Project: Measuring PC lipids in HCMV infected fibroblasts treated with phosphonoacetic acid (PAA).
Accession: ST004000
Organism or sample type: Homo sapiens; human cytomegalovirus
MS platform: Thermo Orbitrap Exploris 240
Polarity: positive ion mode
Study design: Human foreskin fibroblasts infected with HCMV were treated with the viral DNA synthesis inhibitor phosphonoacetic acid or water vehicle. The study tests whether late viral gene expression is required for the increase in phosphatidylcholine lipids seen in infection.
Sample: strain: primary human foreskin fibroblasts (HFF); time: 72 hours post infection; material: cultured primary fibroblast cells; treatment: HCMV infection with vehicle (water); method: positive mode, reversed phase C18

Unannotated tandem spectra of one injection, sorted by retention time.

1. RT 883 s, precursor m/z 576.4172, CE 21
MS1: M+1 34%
High: 88.1122	102.1277	576.4176
Mid: 549.1766	73.9352

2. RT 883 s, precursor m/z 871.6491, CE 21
High: 209.2011
Mid: 198.8161	109.8703	150.1826	272.0598	751.0334	276.1377	489.7690	130.0073

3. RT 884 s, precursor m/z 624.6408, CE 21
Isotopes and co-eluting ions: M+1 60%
High: 88.1121	624.6335	565.5645
Mid: 221.0848	158.9638	352.8998	537.5356	225.0431	327.3407	295.1043	274.0144	552.3273	177.8989	619.7431	406.0893	325.2856	446.6976	142.1173	223.2685

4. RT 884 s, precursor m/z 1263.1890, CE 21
High: 205.0489	866.0464	713.8942	245.8989	432.2733

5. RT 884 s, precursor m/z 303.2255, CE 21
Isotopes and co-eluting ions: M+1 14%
High: 102.1276	88.1121
Mid: 91.6755	100.5611	107.1985	130.2435	143.3097

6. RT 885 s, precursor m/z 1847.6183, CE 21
High: 1779.6285	1007.8543	333.9004	210.8312	603.1627	391.5239	760.6658

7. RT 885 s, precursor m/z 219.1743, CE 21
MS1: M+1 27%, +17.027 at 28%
High: 219.1743
Low: 124.9174	96.0929	200.8508

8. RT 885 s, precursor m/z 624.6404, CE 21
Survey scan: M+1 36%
High: 88.1119	513.2571	569.3206
Mid: 300.3102	443.2927	158.9644	219.9795

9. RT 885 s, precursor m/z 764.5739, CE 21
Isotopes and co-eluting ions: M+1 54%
High: 102.1276	764.5739

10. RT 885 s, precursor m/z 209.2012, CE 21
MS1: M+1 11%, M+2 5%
High: 209.2011
Low: 149.0233	167.0338

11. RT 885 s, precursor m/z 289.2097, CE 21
High: 88.1120
Mid: 135.9762	121.9413	230.9793	188.9648	65.0111

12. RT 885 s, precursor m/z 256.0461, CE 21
High: 256.0460	194.0093
Mid: 125.1073

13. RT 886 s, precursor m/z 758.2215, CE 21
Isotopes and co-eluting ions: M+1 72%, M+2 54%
High: 758.2209	299.0611
Mid: 415.0352	281.0514	429.0898	355.0695	359.0274	203.0850	341.0178	503.1053	149.0447	221.0843
Low: 184.0729	344.9759	225.0439	239.0942	554.9232	492.4073	492.9315

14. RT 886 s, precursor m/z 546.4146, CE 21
High: 156.1380	223.9669	259.7842	524.0405	312.3844	443.9342	80.9480	355.6510

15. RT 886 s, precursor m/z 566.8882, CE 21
High: 158.9640	311.3135	430.9128	282.2798	299.3049	283.2826	300.3097	282.2975	310.3299	61.0476	64.9773	90.9131	198.2112	417.1618	304.3261	270.3054	175.8361	101.0906
Mid: 500.2325

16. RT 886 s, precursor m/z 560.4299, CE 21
High: 158.9644	118.8807	224.7413	345.3356	110.9840

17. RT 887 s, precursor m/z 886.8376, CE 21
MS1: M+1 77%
High: 370.3544	369.3521	102.1277	381.4698	826.3517	137.9008	161.1577	314.7098	453.7050	373.8059

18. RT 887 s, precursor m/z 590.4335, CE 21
High: 102.1277	590.4303
Mid: 178.8348	133.8866	570.5741	289.2311	455.0305

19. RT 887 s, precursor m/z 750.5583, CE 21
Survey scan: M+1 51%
High: 88.1120	750.5577

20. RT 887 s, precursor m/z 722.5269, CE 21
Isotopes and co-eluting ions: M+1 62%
High: 722.5272	663.4525	607.3909
Mid: 551.3262	495.2645
Low: 664.4575	327.3560	96.0065	131.8826	622.5494	353.1386	634.7580	173.9746	126.9888	317.1680	124.1315

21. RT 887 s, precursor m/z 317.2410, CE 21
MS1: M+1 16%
High: 102.1278
Mid: 193.9440	67.0872	97.9492

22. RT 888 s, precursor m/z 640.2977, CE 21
High: 102.1278	103.1311
Mid: 500.9057	530.5469	611.6161	151.9314	178.9084	419.1365	322.9005

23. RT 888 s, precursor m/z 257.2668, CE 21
High: 257.2668
Low: 195.0127	196.0056	144.8148	59.9813	154.0249

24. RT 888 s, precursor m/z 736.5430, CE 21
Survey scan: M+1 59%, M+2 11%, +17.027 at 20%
High: 736.5424
Mid: 663.4511	607.3896	551.3301
Low: 495.2661	625.1240	227.8716	160.0925	397.1985	185.2270	81.0358

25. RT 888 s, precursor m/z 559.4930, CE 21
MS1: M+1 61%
High: 517.4465	475.4010	450.5066	165.0876	104.9273	531.1260	91.0513	99.0425	433.4738	206.9450	261.1454

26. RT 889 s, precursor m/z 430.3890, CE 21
High: 158.9640
Mid: 64.9775	430.3882	60.0808	311.2954
Low: 371.3496	235.1580	271.9872	192.2460	74.0963	282.9811

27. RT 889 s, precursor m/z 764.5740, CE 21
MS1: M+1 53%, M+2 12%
High: 102.1276	103.1311
Mid: 340.1588	313.9781	625.1213	390.9843	445.7906	166.9788	238.9767	299.6907	341.0226	86.0875

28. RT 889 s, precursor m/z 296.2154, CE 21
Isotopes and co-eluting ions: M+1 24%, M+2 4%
High: 296.2155	207.1855	125.1073

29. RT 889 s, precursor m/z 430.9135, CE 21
High: 158.9640
Mid: 430.9134	64.9774	60.0808	98.9841
Low: 202.0898	354.6665	76.0517	71.8794	146.9850	400.3891	113.0936	141.0342	139.8409	87.8732

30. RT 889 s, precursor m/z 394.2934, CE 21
High: 209.1171	150.0269	149.0236	206.1773	237.9331	343.2958	63.9210	63.9002	347.9075

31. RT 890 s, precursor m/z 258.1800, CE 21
High: 258.1787
Mid: 196.0054
Low: 58.9480	195.1549	57.9642	98.0574

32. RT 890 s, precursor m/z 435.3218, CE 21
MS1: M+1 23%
High: 435.3247	332.0713	301.1917	104.1446	53.9842

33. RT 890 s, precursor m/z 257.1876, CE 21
High: 257.1875
Low: 195.0123	202.0897	101.9478	231.0063	73.9421

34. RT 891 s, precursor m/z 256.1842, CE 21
High: 256.1841
Low: 194.0093	125.1072

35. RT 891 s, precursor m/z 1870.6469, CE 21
High: 203.0852	1776.9802	1516.0442	224.6899	888.4112	733.2208
Mid: 323.9865	558.4161	424.6085

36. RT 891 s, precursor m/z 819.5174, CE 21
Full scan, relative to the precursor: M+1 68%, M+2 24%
High: 156.1747	429.2411	626.8683	627.0424	776.1747	749.5396

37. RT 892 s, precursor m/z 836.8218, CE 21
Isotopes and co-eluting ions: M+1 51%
High: 369.3517
Mid: 135.1162
Low: 161.1328	667.1416	109.1013	476.1983	89.0528	486.7749	114.9235	140.1066	182.2278

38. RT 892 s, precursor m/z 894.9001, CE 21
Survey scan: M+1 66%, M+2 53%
High: 102.1277	322.6852	320.7662
Mid: 295.8718	444.4891

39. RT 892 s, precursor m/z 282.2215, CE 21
High: 282.2219
Low: 171.1388	112.0210	166.1530	125.0609	72.0698	73.0472	75.0587	130.8373

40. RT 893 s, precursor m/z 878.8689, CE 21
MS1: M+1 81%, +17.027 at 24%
High: 198.1844	99.9409	221.2168	123.0397	167.0556	535.4059	394.8889	878.8699	103.9081

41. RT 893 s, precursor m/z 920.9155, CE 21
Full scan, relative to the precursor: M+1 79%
High: 102.1277
Mid: 421.8345	740.5587	244.9938
Low: 145.9179	690.3092	253.7783	257.8433	99.0757

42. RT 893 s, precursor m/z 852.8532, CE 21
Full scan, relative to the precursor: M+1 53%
High: 579.5317	337.0696	729.8481	377.7818	128.0680	479.8336	162.9589

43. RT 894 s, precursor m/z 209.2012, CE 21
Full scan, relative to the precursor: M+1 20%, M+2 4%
High: 209.2011
Low: 149.0233

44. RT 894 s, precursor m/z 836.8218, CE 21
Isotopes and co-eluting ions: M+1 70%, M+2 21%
High: 370.3564	371.3586	369.3515	158.9644	715.1632	109.1255	91.1059	614.9449	436.0599	638.7012	483.4337	625.9292

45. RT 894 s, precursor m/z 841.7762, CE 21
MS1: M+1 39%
High: 841.7776
Mid: 473.4328
Low: 555.5342	169.0081	129.8819	175.8777	117.0683	304.2076

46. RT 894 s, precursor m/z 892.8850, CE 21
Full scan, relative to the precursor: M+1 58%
High: 892.8923	890.7854	102.1276	235.8067	174.8217	127.0266	357.0361	269.1310

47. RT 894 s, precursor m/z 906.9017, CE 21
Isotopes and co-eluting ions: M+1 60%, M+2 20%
High: 355.0701	429.0880	430.0927	221.0846	341.0162	133.9999	359.0290	360.0391	469.8091	170.9497	742.8110	253.8898	119.0037	182.8573	225.0434

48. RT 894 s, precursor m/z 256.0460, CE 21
High: 256.0460	194.0092
Mid: 125.1071	88.0756

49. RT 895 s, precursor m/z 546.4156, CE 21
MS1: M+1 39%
High: 156.1381	98.0578	325.8123	239.8373	154.9216	255.7903	62.8996

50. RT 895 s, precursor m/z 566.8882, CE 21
High: 282.2794	282.2986	158.9642	328.3408	311.3152	430.9137	327.3365	283.2813	281.2963	300.3092	299.3055	310.3099	475.1009	286.3418	105.9463	128.8549	62.0419

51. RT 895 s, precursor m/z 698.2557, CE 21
High: 698.2547	239.0948	295.1040	221.0846
Mid: 332.2325	290.2277	299.0603	311.1288	369.1212	502.0110	586.6967	190.2315	567.8975	82.9052
